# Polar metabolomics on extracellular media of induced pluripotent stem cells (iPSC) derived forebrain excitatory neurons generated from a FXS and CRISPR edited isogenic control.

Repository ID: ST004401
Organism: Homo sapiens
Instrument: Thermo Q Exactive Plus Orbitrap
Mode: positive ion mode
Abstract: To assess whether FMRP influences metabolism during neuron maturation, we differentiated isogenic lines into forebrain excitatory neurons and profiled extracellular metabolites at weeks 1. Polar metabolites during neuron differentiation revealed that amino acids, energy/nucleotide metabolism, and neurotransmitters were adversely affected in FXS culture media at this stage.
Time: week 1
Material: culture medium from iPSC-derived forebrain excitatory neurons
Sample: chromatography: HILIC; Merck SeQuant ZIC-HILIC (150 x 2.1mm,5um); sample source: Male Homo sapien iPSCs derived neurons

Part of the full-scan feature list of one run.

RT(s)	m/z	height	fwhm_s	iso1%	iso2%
761	140.997	2.1e4	27	-	-
761	106.052	2.0e4	12	-	-
762	70.066	2.4e5	9	-	-
762	353.147	9.6e4	23	-	-
762	147.107	8.3e4	19	-	-
762	212.087	6.6e4	14	-	-
762	130.092	5.8e4	10	-	-
762	130.106	5.4e4	22	-	-
762	311.035	4.0e4	35	-	-
762	185.129	3.1e4	19	-	-
762	160.116	2.5e4	28	-	-
762	156.150	2.2e4	25	-	-
764	156.042	1.2e5	103	-	-
764	147.119	8.7e4	14	-	-
764	212.106	7.5e4	25	-	-
764	130.082	7.3e4	12	-	-
764	267.059	4.4e4	29	-	-
764	157.074	3.3e4	27	-	-
764	172.146	2.8e4	14	-	-
764	349.138	2.7e4	14	-	-
764	104.109	2.4e4	7	-	-
764	186.149	2.3e4	19	-	-
764	74.118	2.0e4	25	-	-
765	393.139	5.3e4	22	-	-
765	365.105	4.5e4	35	-	-
765	331.016	3.8e4	33	-	-
765	150.091	3.1e4	86	-	-
765	373.322	2.4e4	16	-	-
765	192.102	2.3e4	26	-	-
765	170.129	2.2e4	22	-	-
766	131.086	4.7e5	20	8	-
766	235.080	8.0e4	29	-	-
766	266.079	6.0e4	38	-	-
766	283.043	4.0e4	35	-	-
766	238.180	2.8e4	14	-	-
766	220.170	2.3e4	12	-	-
768	209.075	1.8e5	33	-	-
768	231.069	1.1e5	39	-	-
768	99.092	8.8e4	58	-	-
768	284.077	4.9e4	32	-	-
768	152.107	3.7e4	150	-	-
768	168.102	3.5e4	35	-	-
768	75.103	2.0e4	12	-	-
769	104.071	3.5e5	152	-	-
769	123.092	3.7e4	67	-	-
769	74.103	3.2e4	7	-	-
769	445.165	2.6e4	9	-	-
771	315.039	3.6e4	36	-	-
771	118.123	2.7e4	26	-	-
772	128.071	3.6e5	64	8	-
772	118.083	8.1e4	42	-	-
772	211.200	3.1e4	36	-	-
772	74.101	3.0e4	32	-	-
772	147.065	2.6e4	12	-	-
772	220.925	2.4e4	9	-	-
772	71.069	2.3e4	7	-	-
774	142.052	3.2e4	10	-	-
774	149.014	3.1e4	43	-	-
774	242.175	2.4e4	38	-	-
774	203.107	2.0e4	9	-	-
775	124.041	1.4e5	25	-	-
775	137.107	2.1e4	12	-	-
777	236.897	2.5e4	9	-	-
777	226.936	2.3e4	16	-	-
778	179.154	9.4e4	68	-	-
779	195.138	2.3e4	13	-	-
781	175.111	1.8e5	10	-	-
781	175.107	8.6e4	26	-	-
781	137.082	3.4e4	22	-	-
781	96.064	3.0e4	26	-	-
781	220.920	2.6e4	14	-	-
781	160.133	2.3e4	14	-	-
782	70.066	3.0e5	19	-	-
782	209.129	2.3e4	25	-	-
784	175.095	9.2e4	12	-	-
784	118.083	6.5e4	12	-	-
784	175.138	6.4e4	25	-	-
784	177.126	5.6e4	22	-	-
784	166.123	4.5e4	88	-	-
784	116.062	4.4e4	70	-	-
784	74.090	4.2e4	52	-	-
784	213.075	3.4e4	19	-	-
784	165.102	3.2e4	23	-	-
784	192.102	2.7e4	20	-	-
784	203.956	2.6e4	22	-	-
785	175.129	2.3e5	17	-	-
785	175.131	9.5e4	25	-	-
785	292.198	7.1e4	26	-	-
785	168.102	4.0e4	14	-	-
785	317.060	3.5e4	19	-	-
785	259.063	2.4e4	6	-	-
787	233.915	6.9e4	78	-	-
787	118.082	6.7e4	33	-	-
787	128.144	3.0e4	16	-	-
787	283.165	2.5e4	12	-	-
787	291.068	2.5e4	19	-	-
788	175.125	2.1e5	20	-	-
788	387.210	1.7e5	25	-	-
788	124.041	1.4e5	22	-	-
788	237.081	1.3e5	22	-	-
788	157.108	9.7e4	13	-	-
788	114.103	6.5e4	25	-	-
788	175.044	5.0e4	29	-	-
788	212.084	4.3e4	14	-	-
788	131.129	3.8e4	35	-	-
788	147.065	3.6e4	14	-	-
788	171.109	3.0e4	26	-	-
788	160.116	2.3e4	30	-	-
788	147.076	2.1e4	16	-	-
790	276.074	7.8e4	20	-	-
790	220.112	5.1e4	19	-	-
790	253.058	4.3e4	25	-	-
790	199.176	2.5e4	12	-	-
791	219.083	4.2e5	25	11	-
791	70.066	3.0e5	12	9	-
791	254.092	1.6e5	25	-	-
791	179.090	1.5e5	22	-	-
791	371.200	6.5e4	12	-	-
791	103.956	6.2e4	90	-	-
791	388.202	6.1e4	19	-	-
791	180.074	4.4e4	23	-	-
791	408.189	3.9e4	19	-	-
791	199.185	2.4e4	29	-	-
792	371.212	1.3e5	16	-	-
792	349.230	1.3e5	16	-	-
792	241.065	7.2e4	19	-	-
792	259.075	6.3e4	25	-	-
792	393.194	6.2e4	16	-	-
792	235.913	5.0e4	52	-	-
792	275.040	4.6e4	16	-	-
792	240.113	4.1e4	13	-	-
792	134.071	3.2e4	26	-	-
792	116.002	3.1e4	10	-	-
792	184.133	2.8e4	17	-	-
792	146.983	2.7e4	19	-	-
792	159.100	2.5e4	12	-	-
794	238.115	1.8e5	25	-	-
794	145.986	8.6e4	112	-	-
794	392.226	4.8e4	20	-	-
794	368.196	4.5e4	25	-	-
794	235.048	4.3e4	20	-	-
794	147.984	3.8e4	122	-	-
794	242.175	3.7e4	84	-	-
794	107.049	3.4e4	29	-	-
794	209.128	3.3e4	97	-	-
794	106.053	2.3e4	12	-	-
795	180.136	8.1e4	20	-	-
795	175.193	4.7e4	22	-	-
795	171.138	3.7e4	48	-	-
795	194.137	3.3e4	6	-	-
795	325.047	3.1e4	12	-	-
795	343.045	3.1e4	9	-	-
797	175.194	5.2e4	16	-	-
797	300.645	3.4e4	61	-	-
797	105.111	3.2e4	57	-	-
798	130.050	2.9e4	84	-	-
798	319.030	2.9e4	19	-	-
798	123.081	2.6e4	12	-	-
800	70.066	2.9e5	12	-	-
800	128.082	9.5e4	128	-	-
800	118.082	8.2e4	55	-	-
800	247.176	6.2e4	16	-	-
800	277.073	5.0e4	26	-	-
800	105.074	2.4e4	12	-	-
801	83.061	2.4e5	39	-	-
801	175.095	3.1e4	9	-	-
803	429.278	3.5e4	33	-	-
803	105.954	3.2e4	28	-	-
803	172.147	3.1e4	10	-	-
803	130.032	2.6e4	28	-	-
803	231.069	2.4e4	13	-	-
804	137.082	3.8e4	41	-	-
804	74.117	2.3e4	10	-	-
804	199.176	2.3e4	26	-	-
805	118.083	7.0e4	62	-	-
805	168.102	3.7e4	100	-	-
805	186.912	3.0e4	100	-	-
805	235.080	2.4e4	62	-	-
805	167.107	2.0e4	10	-	-
807	149.082	3.0e4	32	-	-
807	121.084	2.9e4	22	-	-
807	195.138	2.5e4	26	-	-
808	229.166	9.8e4	39	-	-
808	175.113	9.2e4	10	-	-
808	160.097	2.9e4	16	-	-
808	149.014	2.8e4	30	-	-
810	110.072	3.1e5	30	-	-
810	115.123	2.6e5	245	-	-
810	118.099	3.4e4	14	-	-
810	220.170	2.5e4	58	-	-
810	283.165	2.5e4	26	-	-
810	163.098	1.9e4	9	-	-
811	198.080	3.0e4	20	-	-
813	118.092	3.1e4	65	-	-
813	340.267	2.4e4	22	-	-
814	223.954	4.2e4	93	-	-
814	123.092	2.9e4	48	-	-
816	126.103	1.9e4	9	-	-
817	242.914	2.3e4	35	-	-
817	156.150	2.0e4	12	-	-
